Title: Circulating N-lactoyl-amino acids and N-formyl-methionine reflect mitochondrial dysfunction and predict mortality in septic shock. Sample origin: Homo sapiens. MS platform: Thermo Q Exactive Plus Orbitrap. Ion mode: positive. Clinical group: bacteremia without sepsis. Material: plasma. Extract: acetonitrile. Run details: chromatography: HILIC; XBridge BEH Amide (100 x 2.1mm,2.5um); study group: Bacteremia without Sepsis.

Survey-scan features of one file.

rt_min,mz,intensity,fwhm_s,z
6.83,705.046,9.6e4,7,-
6.83,148.060,8.5e4,15,-
6.83,192.050,7.0e4,20,-
6.83,199.180,7.0e4,7,-
6.83,266.160,6.8e4,5,-
6.83,450.993,6.4e4,7,-
6.83,309.129,5.4e4,8,-
6.83,263.087,4.3e4,8,-
6.83,266.106,3.8e4,15,-
6.83,138.055,3.4e4,32,-
6.85,177.087,9.4e5,20,-
6.85,375.008,4.3e5,16,1
6.85,403.084,4.2e5,7,1
6.85,84.044,4.0e5,277,-
6.85,629.152,2.6e5,10,1
6.85,451.203,2.3e5,7,1
6.85,555.053,2.1e5,20,1
6.85,93.065,1.3e5,71,-
6.85,758.569,1.2e5,10,-
6.85,689.081,1.2e5,10,-
6.85,651.134,1.1e5,12,-
6.85,152.071,1.0e5,88,-
6.85,169.061,1.0e5,11,-
6.85,385.073,9.7e4,6,-
6.85,256.300,9.1e4,84,-
6.85,276.196,8.8e4,8,-
6.85,264.119,8.4e4,16,-
6.85,363.224,8.3e4,5,-
6.85,390.982,7.6e4,15,-
6.85,355.113,7.6e4,6,-
6.85,229.118,7.4e4,12,-
6.85,153.158,7.2e4,12,-
6.85,182.081,6.7e4,13,-
6.85,204.098,5.9e4,12,-
6.85,198.037,5.5e4,10,-
6.85,133.061,5.5e4,34,-
6.85,782.569,5.4e4,7,-
6.85,109.060,4.9e4,29,-
6.85,408.179,4.8e4,8,-
6.85,981.171,4.5e4,7,-
6.85,364.141,3.7e4,12,-
6.87,329.201,3.8e5,6,-
6.87,351.187,3.3e5,7,1
6.87,473.149,3.2e5,5,-
6.87,157.061,1.9e5,32,-
6.87,451.167,1.8e5,5,-
6.87,425.065,1.3e5,7,-
6.87,367.207,1.3e5,7,-
6.87,357.208,1.2e5,5,-
6.87,409.104,1.1e5,6,-
6.87,73.076,1.1e5,27,-
6.87,145.061,1.0e5,17,-
6.87,104.107,8.0e4,33,-
6.87,174.087,7.0e4,28,-
6.87,346.020,7.0e4,21,-
6.87,71.060,6.8e4,18,-
6.87,168.096,6.4e4,35,-
6.87,161.038,6.1e4,7,-
6.87,206.102,5.9e4,8,-
6.87,103.050,5.2e4,22,-
6.87,760.581,5.1e4,9,-
6.87,173.092,5.1e4,17,-
6.87,163.116,4.7e4,16,-
6.87,172.172,4.6e4,16,-
6.87,202.082,4.5e4,8,-
6.87,727.030,4.4e4,10,-
6.87,387.151,4.1e4,7,-
6.87,206.067,3.8e4,103,-
6.87,160.080,3.4e4,8,-
6.89,351.212,4.8e5,7,1
6.89,257.074,3.1e5,12,1
6.89,337.195,1.7e5,9,-
6.89,357.233,1.4e5,6,-
6.89,176.103,1.2e5,20,-
6.89,146.081,7.1e4,458,-
6.89,227.064,4.8e4,15,-
6.91,114.091,5.1e5,238,-
6.91,359.043,4.4e5,19,1
6.91,342.188,2.7e5,6,-
6.91,381.025,1.7e5,16,1
6.91,135.096,1.6e5,26,-
6.91,396.989,1.3e5,15,-
6.91,132.102,1.1e5,71,-
6.91,211.069,1.1e5,15,-
6.91,217.130,1.0e5,5,-
6.91,450.158,9.5e4,6,-
6.91,178.090,7.2e4,12,-
6.91,711.063,6.7e4,12,-
6.91,457.010,6.4e4,15,-
6.91,394.145,6.1e4,6,-
6.91,70.065,5.6e4,12,-
6.91,370.999,5.0e4,19,-
6.91,188.176,4.1e4,90,-
6.91,412.964,4.1e4,14,-
6.91,365.105,3.6e4,20,-
6.91,227.043,3.5e4,10,-
6.91,154.061,3.5e4,58,-
6.91,386.124,3.4e4,69,-
6.93,129.102,6.2e5,9,1
6.93,317.056,3.5e5,275,-
6.93,350.228,2.3e5,8,1
6.93,132.077,1.4e5,25,-
6.93,300.167,1.2e5,9,-
6.93,356.249,7.5e4,6,-
6.93,173.140,7.5e4,5,-
6.93,478.992,7.0e4,14,-
6.93,441.145,6.7e4,6,-
6.93,175.108,6.4e4,12,-
6.93,375.018,5.7e4,28,-
6.93,171.090,5.3e4,29,-
6.93,522.203,5.0e4,8,-
6.93,320.035,4.4e4,14,-
6.93,293.182,4.3e4,5,-
6.93,336.008,4.2e4,9,-
6.93,85.028,4.0e4,18,-
6.93,418.981,3.4e4,9,-
6.93,139.123,3.4e4,19,-
6.93,279.102,3.3e4,18,-
6.95,232.140,1.0e5,9,-
6.95,527.158,9.3e4,8,-
6.95,158.081,4.8e4,26,-
6.95,339.126,4.4e4,6,-
6.95,199.069,4.1e4,23,-
6.95,695.098,3.5e4,11,-
6.95,543.132,3.4e4,5,-
6.97,331.147,8.0e5,11,1
6.97,347.121,4.7e5,11,1
6.97,317.132,2.8e5,9,-
6.97,104.071,2.2e5,89,-
6.97,333.106,1.6e5,8,-
6.97,353.141,1.3e5,11,-
6.97,323.152,8.3e4,8,-
6.97,211.105,4.9e4,11,-
7.00,239.139,1.8e5,8,1
7.00,359.124,1.1e5,68,-
7.00,353.191,7.7e4,6,-
7.00,403.007,7.1e4,32,-
7.00,332.193,7.0e4,8,-
7.00,430.161,6.7e4,65,-
7.00,157.074,5.0e4,26,-
7.00,198.085,4.0e4,23,-
7.02,110.071,8.2e5,31,1
7.02,247.140,1.9e5,8,-
7.02,347.017,8.0e4,26,-
7.02,185.032,8.0e4,25,-
7.02,255.047,7.2e4,12,-
7.02,255.134,5.6e4,8,-
7.02,284.172,4.8e4,10,-
7.02,277.029,4.0e4,17,-
7.02,262.081,3.8e4,26,-
7.04,291.155,6.2e5,8,1
7.04,297.175,1.7e5,8,-
7.04,84.081,1.4e5,10,-
7.04,219.134,9.7e4,8,-
7.04,314.182,7.6e4,8,-
7.04,119.082,5.7e4,28,-
7.04,273.144,5.5e4,8,-
7.04,189.123,4.6e4,9,-
7.04,353.129,4.0e4,8,-
7.04,288.087,3.8e4,67,-
7.06,218.109,5.2e4,6,-
7.06,593.050,4.2e4,10,-
7.06,151.983,4.2e4,17,-
7.08,278.987,7.8e5,10,1
7.08,284.995,4.4e5,20,1
7.08,169.058,1.4e5,34,-
7.08,300.969,6.8e4,20,-
7.08,375.098,6.5e4,63,-
7.08,322.951,5.7e4,18,-
7.08,304.162,5.2e4,10,-
7.08,577.086,4.9e4,13,-
7.08,571.069,4.1e4,10,-
7.08,599.068,3.6e4,17,-
7.08,242.030,3.4e4,16,-
7.12,196.010,8.2e4,20,-
7.17,226.116,5.0e5,12,1
7.17,225.123,3.9e5,7,1
7.17,242.090,3.5e5,12,1
7.17,233.150,2.4e5,7,1
7.17,204.134,2.3e5,12,1
7.17,203.053,6.2e4,65,-
7.17,346.969,6.0e4,18,-
7.17,290.146,5.9e4,8,-
7.17,194.033,4.7e4,31,-
7.17,193.010,4.2e4,18,-
7.17,261.031,3.8e4,10,-
7.19,122.081,7.8e5,69,-
7.19,306.977,2.0e5,20,-
7.19,223.075,1.1e5,12,-
7.19,245.057,5.5e4,12,-
7.21,302.135,3.7e5,12,1
7.21,177.999,3.8e4,18,-
7.25,251.160,1.6e5,8,-
7.25,178.059,1.5e5,43,-
7.25,257.180,5.5e4,8,-
7.25,281.048,4.2e4,43,-
7.25,446.135,4.2e4,38,-
7.25,370.074,3.8e4,9,-
7.25,239.001,3.6e4,60,-
7.28,318.177,3.8e4,8,-
7.30,258.663,4.1e4,9,-
7.32,232.140,5.8e4,11,-
7.36,304.161,1.9e5,9,1
7.39,184.073,2.3e5,21,1
7.41,279.154,1.0e5,12,-
7.43,184.108,1.2e5,16,-
7.43,276.155,8.3e4,11,-
7.43,250.949,7.4e4,53,-
7.43,289.071,3.3e4,68,-
7.50,262.140,3.8e4,9,-
7.52,144.927,6.1e5,68,-
7.52,168.946,1.8e5,65,-
7.52,164.921,1.0e5,70,-
7.52,250.892,8.2e4,55,-
7.52,160.901,7.2e4,65,-
7.52,142.939,6.7e4,70,-
7.52,274.910,6.0e4,55,-
7.54,204.148,2.1e5,12,-
7.54,172.108,7.5e4,9,-
7.54,188.115,5.7e4,7,-
7.54,375.224,5.5e4,7,-
7.54,225.132,3.4e4,11,-
7.56,158.129,1.1e5,13,-
7.58,203.140,1.1e5,13,-
7.58,203.163,3.9e4,9,-
7.61,234.918,1.9e5,57,-
7.61,226.988,7.8e4,56,-
7.61,244.165,5.4e4,15,-
7.61,146.926,4.8e4,59,-
7.61,186.995,4.8e4,68,-
7.61,219.170,4.3e4,11,-
7.61,164.074,3.4e4,13,-
7.67,399.144,2.7e5,20,1
7.67,457.021,3.6e4,69,-
7.67,242.642,3.4e4,8,-
7.69,184.920,8.4e4,65,-
7.69,284.889,4.1e4,39,-
7.69,268.915,3.4e4,51,-
7.74,132.077,3.8e4,33,-
7.76,226.904,6.5e4,50,-
7.76,202.886,4.3e4,54,-
7.83,236.998,6.1e4,114,-
7.85,174.124,4.1e5,13,-
7.85,186.912,1.4e5,50,-
7.85,339.038,1.2e5,59,-
7.85,279.686,8.1e4,16,2
7.89,164.930,4.6e5,43,-
7.89,180.904,1.2e5,43,-
7.89,289.151,1.0e5,11,-
7.89,389.973,9.2e4,43,-
7.89,361.020,8.4e4,42,-
7.89,221.149,6.9e4,9,-
7.89,242.907,5.0e4,34,-
7.89,246.933,3.3e4,41,-
7.91,220.925,9.4e4,31,-
7.91,204.134,5.3e4,9,-
7.94,293.170,3.5e4,8,-
7.96,190.132,1.3e5,12,-
7.96,78.956,6.1e4,77,-
7.98,144.113,2.6e5,12,1
7.98,141.113,5.7e4,13,-
8.00,88.076,6.1e5,79,-
8.00,75.055,3.7e5,79,-
8.00,175.195,1.0e5,23,-
8.00,211.117,8.4e4,12,-
8.02,118.123,3.3e5,80,-
8.02,74.096,2.6e5,87,-
8.02,175.152,5.3e4,18,-
8.02,325.047,4.3e4,6,-
8.02,187.126,3.3e4,54,-
8.04,219.083,5.7e5,10,1
8.04,235.057,1.1e5,11,-
8.04,148.108,7.7e4,9,-
8.04,241.064,7.0e4,8,-
8.04,217.053,6.3e4,10,-
8.04,128.082,4.5e4,23,-
8.04,259.075,4.2e4,6,-
8.04,301.086,3.7e4,9,-
8.04,283.025,3.5e4,9,-
8.07,175.113,5.6e5,20,-
8.07,112.087,3.0e5,12,-
8.07,177.061,2.4e5,25,-
8.07,157.108,1.2e5,20,-
8.07,179.090,9.2e4,11,-
8.07,174.088,7.6e4,23,-
8.07,253.096,6.0e4,19,-
8.07,193.035,4.6e4,18,-
8.07,295.078,4.4e4,11,-
8.07,259.064,3.9e4,11,-
8.07,131.094,3.8e4,16,-
8.07,393.194,3.8e4,6,-
8.07,297.020,3.7e4,14,-
8.07,520.121,3.5e4,10,-
8.09,175.127,7.7e5,18,-
8.09,349.230,3.2e5,10,1
8.09,175.109,2.4e5,20,-
8.09,213.075,2.2e5,15,1
8.09,371.212,1.2e5,8,-
8.09,175.131,1.2e5,16,-
8.09,128.107,1.0e5,42,-
8.09,218.150,5.0e4,23,-
8.09,87.079,4.1e4,18,-
8.09,87.046,3.6e4,29,-
8.09,511.173,3.5e4,6,-
8.11,246.181,7.5e5,7,1
8.11,70.065,5.3e5,10,1
8.11,129.113,8.7e4,13,-
8.11,213.121,4.4e4,11,-
8.11,116.082,4.2e4,13,-
8.11,116.075,4.0e4,29,-
8.13,158.092,6.3e5,20,1
8.13,131.090,5.4e5,5,-
8.13,99.092,4.0e5,5,-
8.13,134.100,3.1e5,11,-
8.13,145.108,2.5e5,11,-
8.13,252.134,1.9e5,9,1
8.13,85.076,1.7e5,20,-
8.13,159.610,1.0e5,7,-
8.13,146.092,1.0e5,14,-
8.13,173.103,8.1e4,22,-
8.13,161.121,6.5e4,4,-
8.13,205.129,6.3e4,23,-
8.13,130.081,6.0e4,4,-
8.13,387.170,5.6e4,7,-
8.13,116.066,3.9e4,15,-
8.13,133.092,3.4e4,12,-
8.15,80.049,3.4e5,9,1
8.15,98.096,3.1e5,12,-
8.15,100.076,2.9e5,27,1
8.15,155.079,1.8e5,32,-
8.15,183.110,1.7e5,14,-
8.15,116.107,1.6e5,15,-
8.15,113.107,1.3e5,14,-
8.15,192.080,1.1e5,18,-
8.15,147.106,1.1e5,6,-
8.15,103.095,7.5e4,20,-
8.15,114.103,7.0e4,19,-
8.15,365.188,5.7e4,10,-
8.15,73.063,4.6e4,16,-
8.15,130.106,3.6e4,14,-
8.15,399.156,3.4e4,16,-
8.17,74.024,8.0e4,20,-
8.17,142.086,5.6e4,16,-
8.17,337.182,4.4e4,11,-
8.17,439.203,3.5e4,14,-
8.19,99.092,4.1e5,15,-
8.19,117.102,1.1e5,16,-
8.19,205.092,9.4e4,12,-
8.19,175.143,6.8e4,12,-
8.19,175.102,6.1e4,14,-
8.21,128.071,5.7e5,20,1
8.21,359.164,2.5e5,14,1
8.21,74.096,2.4e5,6,-
8.21,207.051,2.1e5,16,-
8.21,185.069,1.7e5,15,-
8.21,289.053,1.5e5,20,-
8.21,311.035,1.4e5,20,-
8.21,85.065,1.3e5,19,-
8.21,190.157,1.0e5,11,-
8.21,144.138,9.0e4,13,-
8.21,145.108,8.7e4,9,-
8.21,345.148,8.6e4,16,-
8.21,99.067,8.0e4,368,-
8.21,162.125,7.9e4,11,-
8.21,161.121,7.8e4,11,-
8.21,327.008,7.3e4,23,-
8.21,527.251,7.0e4,9,-
8.21,82.065,6.0e4,12,-
8.21,171.053,5.8e4,15,-
8.21,463.161,5.7e4,19,-
8.21,477.150,5.4e4,18,-
8.21,375.138,5.3e4,14,-
8.21,507.125,5.1e4,10,-
8.21,141.139,3.9e4,14,-
8.21,499.131,3.4e4,16,-
8.21,117.068,3.4e4,29,-
8.23,129.102,4.9e5,18,-
8.23,260.197,3.2e5,10,1
8.23,357.249,2.4e5,10,1
8.23,231.069,9.5e4,21,-
8.23,98.060,8.8e4,117,-
8.23,101.107,8.6e4,20,-
8.23,479.122,5.5e4,15,-
8.23,293.218,5.0e4,13,-
8.23,139.050,4.8e4,62,-
8.23,175.154,4.3e4,10,-
8.23,527.131,4.0e4,20,-
8.23,247.043,3.6e4,20,-
8.23,125.107,3.6e4,51,-
8.23,315.200,3.4e4,9,-
8.23,213.160,3.4e4,311,-
8.25,127.098,5.8e5,9,-
8.25,154.061,4.2e4,84,-
8.27,179.128,3.1e5,11,2
8.27,85.040,1.2e5,476,-
8.27,255.145,1.2e5,8,-
8.27,112.076,6.7e4,27,-
8.27,485.143,6.2e4,18,-
8.27,132.090,5.1e4,15,-
8.27,134.094,4.9e4,31,-
